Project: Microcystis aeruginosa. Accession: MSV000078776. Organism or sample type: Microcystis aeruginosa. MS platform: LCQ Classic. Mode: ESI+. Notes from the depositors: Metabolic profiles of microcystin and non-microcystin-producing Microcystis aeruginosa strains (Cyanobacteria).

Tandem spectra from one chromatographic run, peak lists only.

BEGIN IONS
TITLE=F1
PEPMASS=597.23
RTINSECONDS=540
580.1987 999
579.1475 180
562.1461 140
563.1560 127
336.3423 54
452.8930 30
336.9706 27
END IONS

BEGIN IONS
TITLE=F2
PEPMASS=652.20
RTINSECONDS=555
635.0070 999
220.8105 142
396.7402 130
546.8601 129
525.4353 123
415.1591 61
615.3551 55
484.7468 52
528.6420 50
END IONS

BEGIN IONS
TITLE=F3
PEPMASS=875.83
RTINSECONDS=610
761.1346 999
817.7567 483
761.7974 475
803.6539 390
747.1400 284
496.7347 59
724.5073 56
804.3755 44
819.4565 39
END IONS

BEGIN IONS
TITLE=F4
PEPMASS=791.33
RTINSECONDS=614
725.6226 999
734.7369 897
703.1222 897
711.3730 619
619.4788 466
597.0422 447
712.1173 395
654.7090 301
638.5894 242
545.6761 223
669.1870 217
653.1995 210
655.7551 206
694.1680 203
685.0837 194
777.2056 191
709.5657 177
689.7087 155
610.8623 152
680.2285 110
598.0234 91
688.7941 81
607.7806 72
716.7997 70
726.4611 64
712.8157 59
644.5970 57
677.2891 54
703.7595 24
END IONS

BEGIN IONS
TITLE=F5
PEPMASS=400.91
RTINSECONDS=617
357.0505 999
313.7936 809
341.7189 336
183.9606 71
261.0150 69
203.0617 57
171.8937 33
END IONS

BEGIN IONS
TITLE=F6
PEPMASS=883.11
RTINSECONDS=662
663.0743 999
635.1364 312
865.1057 190
637.1948 134
681.0754 131
589.0637 75
688.1323 62
645.2188 53
705.9504 37
655.1135 36
578.1003 33
855.2362 32
607.1185 30
430.9899 29
550.0654 22
488.0860 20
END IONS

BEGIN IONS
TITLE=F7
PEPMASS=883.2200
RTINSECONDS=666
663.1196 999
635.1099 253
865.1211 187
681.1418 182
637.1316 107
645.1055 66
589.0549 53
606.2893 50
662.5166 39
654.9995 35
486.0538 33
603.0139 33
569.6931 26
855.0918 25
688.2772 23
478.8910 22
707.2275 21
END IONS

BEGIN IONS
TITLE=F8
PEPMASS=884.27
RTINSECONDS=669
663.0496 999
865.1741 826
664.0591 702
637.0370 695
866.3340 333
687.9143 324
638.3103 287
635.0032 284
602.9895 283
681.2964 263
477.7668 247
589.0288 225
679.2749 216
561.1372 148
847.9978 145
841.2195 141
578.4255 141
682.3291 135
688.9854 133
402.7761 129
662.2468 127
856.5110 123
504.0820 115
705.7415 108
589.9585 101
680.1692 98
697.2679 96
651.0886 95
653.1604 88
779.8679 85
855.8364 83
882.5514 80
511.1740 79
655.2728 77
543.8727 68
587.0327 68
END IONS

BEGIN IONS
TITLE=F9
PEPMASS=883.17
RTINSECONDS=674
865.1376 999
687.9945 775
653.1431 588
588.8821 243
679.1855 227
855.1105 218
635.2195 210
706.0327 167
847.2114 133
661.0339 129
837.3654 121
606.9222 102
663.0892 102
560.8541 98
637.1593 66
571.1250 60
577.9202 57
623.4072 56
852.4934 50
853.2528 48
836.5428 44
798.3679 44
503.7307 43
579.0790 39
568.9312 39
645.1426 37
773.3156 37
687.2571 35
404.9519 35
403.1163 34
475.9774 33
331.2278 31
835.2898 30
605.2207 30
418.2962 30
808.3455 27
END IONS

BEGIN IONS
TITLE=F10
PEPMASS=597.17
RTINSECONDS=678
527.0779 999
437.0735 688
382.0890 79
529.1555 22
END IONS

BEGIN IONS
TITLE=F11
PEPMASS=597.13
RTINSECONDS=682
527.0823 999
437.0606 637
382.0905 104
END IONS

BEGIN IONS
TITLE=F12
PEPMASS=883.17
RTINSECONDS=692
663.1375 999
865.0587 253
588.9812 150
702.6973 82
602.4207 78
820.8713 76
635.2427 70
837.0562 68
645.1973 66
706.0706 64
855.0510 63
379.0079 61
780.2872 54
688.0875 53
559.0205 50
299.7227 46
637.1709 45
847.1667 42
865.8031 41
519.6797 40
747.7295 40
679.0317 38
680.8992 37
608.9661 35
653.4492 35
692.8738 34
460.8193 31
462.1293 29
621.1143 26
573.2684 25
481.5222 23
729.0610 23
END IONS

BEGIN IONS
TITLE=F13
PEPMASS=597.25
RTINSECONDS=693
527.0327 999
437.0818 892
382.0764 190
527.9580 89
END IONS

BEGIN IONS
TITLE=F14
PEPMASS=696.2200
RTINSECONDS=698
626.1617 999
536.1432 539
481.1574 29
END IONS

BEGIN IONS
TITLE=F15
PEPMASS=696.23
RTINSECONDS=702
626.1296 999
536.1442 586
481.1697 26
END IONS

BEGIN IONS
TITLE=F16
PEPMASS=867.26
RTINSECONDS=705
637.1719 999
663.1322 643
849.1384 411
635.1892 259
573.0454 255
839.0767 229
690.0845 196
672.0818 192
461.8889 113
591.0552 76
405.0175 71
821.0736 62
681.1985 57
619.2848 53
378.9810 41
548.1204 34
370.9319 34
431.0321 33
645.2188 32
563.1401 32
644.2842 30
822.1624 29
782.0823 27
314.9618 26
503.1055 23
END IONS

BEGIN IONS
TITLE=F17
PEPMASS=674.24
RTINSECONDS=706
311.9573 999
605.8958 794
214.8384 106
362.9384 40
459.0491 34
197.8544 27
END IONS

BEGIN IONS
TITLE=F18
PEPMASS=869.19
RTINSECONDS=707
638.1725 999
850.1809 779
664.1267 532
636.3684 342
637.2861 340
673.1270 274
840.1130 259
574.0597 255
663.1982 219
639.1562 208
851.2574 180
691.0229 142
573.0779 134
665.0961 118
592.2163 106
575.0309 94
548.9363 94
783.1742 90
406.0879 81
635.1656 77
645.1704 77
689.9969 65
462.8100 63
591.2550 62
378.9736 56
371.9182 54
823.0294 53
674.0194 52
822.1334 49
380.0015 45
545.0708 43
588.0803 41
672.1638 40
508.7823 39
564.2319 39
314.8392 39
END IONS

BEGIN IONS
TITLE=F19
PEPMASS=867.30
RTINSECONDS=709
637.1775 999
663.0969 650
849.1442 459
839.1056 296
635.2289 264
573.0522 248
690.0964 195
672.0676 187
591.0099 88
405.0405 87
681.0774 81
461.8979 80
619.2214 67
563.0145 55
821.1277 52
695.0288 48
578.1001 40
644.2432 37
587.0833 36
379.1040 35
314.9611 35
822.1487 31
645.1874 30
550.3455 27
782.0757 26
503.0375 25
636.4353 25
545.0228 24
574.0103 24
764.3378 22
605.0687 22
547.9312 21
END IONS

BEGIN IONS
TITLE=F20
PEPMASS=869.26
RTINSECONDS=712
638.1750 999
850.1794 597
664.0815 502
637.2249 384
639.2278 374
665.1990 305
851.1429 284
840.0729 248
673.0750 234
636.1753 219
663.0786 175
574.0942 132
690.9714 130
841.1027 104
591.9856 101
673.9539 98
549.0598 88
574.9973 78
689.7815 76
692.0525 72
783.2021 68
404.9799 66
573.2831 65
635.1616 65
823.2175 61
506.8015 56
460.9648 53
672.0276 52
822.1919 49
607.2405 47
379.9991 45
548.0314 43
462.9110 41
565.1379 40
419.0049 37
619.9553 37
END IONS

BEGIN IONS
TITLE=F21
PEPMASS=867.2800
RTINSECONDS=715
637.1469 999
663.0887 628
849.1700 567
635.1439 340
572.9543 306
672.0642 202
839.0386 184
690.0781 159
404.9512 102
820.9597 81
461.8745 79
681.0973 58
591.0452 49
379.1064 48
503.1461 46
782.1997 39
549.9961 36
764.0243 36
387.1448 31
547.9878 31
574.0096 30
616.7440 30
586.8853 28
370.8679 28
722.2151 27
822.1661 25
361.9465 25
545.0472 24
720.0131 23
619.2100 22
704.1418 21
END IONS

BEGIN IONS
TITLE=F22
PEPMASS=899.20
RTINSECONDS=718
881.1674 999
669.0994 936
694.9463 671
667.1982 334
663.1862 310
871.0842 299
814.0830 205
404.9536 173
722.0044 158
573.0626 142
547.9723 132
649.8879 130
534.7986 126
591.0706 105
402.9111 101
618.8396 91
676.9756 89
581.9774 74
315.0615 70
651.1537 69
804.9738 68
703.7606 67
796.1167 67
418.8962 66
580.0784 66
635.1537 60
308.8845 56
705.0703 53
818.5698 53
518.1088 51
806.0823 49
492.0956 48
593.0826 41
675.9729 38
781.0918 37
435.0694 34
END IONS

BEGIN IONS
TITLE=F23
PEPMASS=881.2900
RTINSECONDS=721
651.1504 999
677.1195 612
863.1027 471
649.1729 321
572.9897 248
853.1895 238
704.1527 210
686.2332 145
695.1919 109
590.9885 101
461.8885 97
405.0391 80
835.1196 69
562.1088 51
588.0596 47
563.0494 44
544.9958 38
600.9202 38
796.1237 38
633.3464 38
592.2114 35
314.9857 33
379.0796 32
836.1312 32
718.2107 31
384.8746 31
605.0868 25
709.1528 25
659.1650 24
500.1664 24
533.9430 20
END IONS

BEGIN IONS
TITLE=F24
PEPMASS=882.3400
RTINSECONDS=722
651.1958 999
677.1528 640
863.1384 415
853.1378 330
573.0442 318
649.1725 271
652.1685 239
854.1700 185
704.0945 177
686.0745 175
678.0918 161
864.1370 139
695.0924 83
405.0978 76
650.3373 74
591.0338 70
835.1067 69
562.1005 61
836.2755 59
592.1218 51
461.8881 50
379.0620 49
718.0935 47
573.8948 46
687.0729 44
811.2493 40
633.1760 40
703.4756 38
796.0686 37
563.1018 33
610.2600 27
704.9385 26
601.0063 26
619.1625 26
623.2142 24
724.0171 24
END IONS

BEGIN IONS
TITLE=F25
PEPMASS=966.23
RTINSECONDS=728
767.0726 999
749.1195 523
768.0493 259
750.2262 116
444.8451 78
848.1311 48
865.8879 48
567.0126 44
403.8926 40
684.0688 26
END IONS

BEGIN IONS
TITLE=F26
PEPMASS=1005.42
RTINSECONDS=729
888.2054 999
987.2600 540
906.1797 175
745.1992 157
727.1531 152
988.2540 147
844.3059 112
961.2711 81
870.2097 73
724.3042 57
807.2598 49
699.3059 28
887.4287 26
756.2629 24
END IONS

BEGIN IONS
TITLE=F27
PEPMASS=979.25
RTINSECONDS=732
781.0581 999
763.1874 522
962.3196 142
935.1964 115
715.3147 103
862.0492 95
719.2170 94
961.0717 80
430.9130 80
963.4211 74
862.9349 64
846.4231 63
782.3557 57
571.0359 54
412.7779 52
523.0187 49
799.2727 45
663.9216 44
881.3123 43
880.5088 36
542.0239 34
701.3457 33
376.9331 30
486.0151 27
707.3600 26
698.0642 25
736.0886 24
502.9535 24
691.2874 21
580.8516 21
END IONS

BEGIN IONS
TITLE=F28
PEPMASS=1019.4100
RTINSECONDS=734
902.2252 999
1001.3074 496
920.1891 154
759.2014 142
1002.3201 139
741.2927 135
858.2505 121
884.2019 81
975.3160 76
738.2917 56
770.2913 42
821.2670 41
713.2278 21
END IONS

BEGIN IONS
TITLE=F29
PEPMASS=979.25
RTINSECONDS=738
763.1431 999
781.0657 610
698.1184 136
457.7433 108
862.1028 103
709.2009 95
843.7913 93
719.0991 78
691.7329 61
521.3467 58
715.3606 53
701.0477 51
961.8802 50
542.0439 50
696.7069 50
421.8730 48
716.4292 43
880.1406 40
881.4355 39
560.0615 35
END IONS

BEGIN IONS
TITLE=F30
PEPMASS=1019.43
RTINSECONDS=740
902.1520 999
1001.2604 631
920.1879 171
759.2065 147
1002.3373 142
741.2832 127
975.2839 97
858.2057 97
821.2151 69
884.1846 56
738.1761 49
888.2767 41
713.1790 23
991.3789 21
END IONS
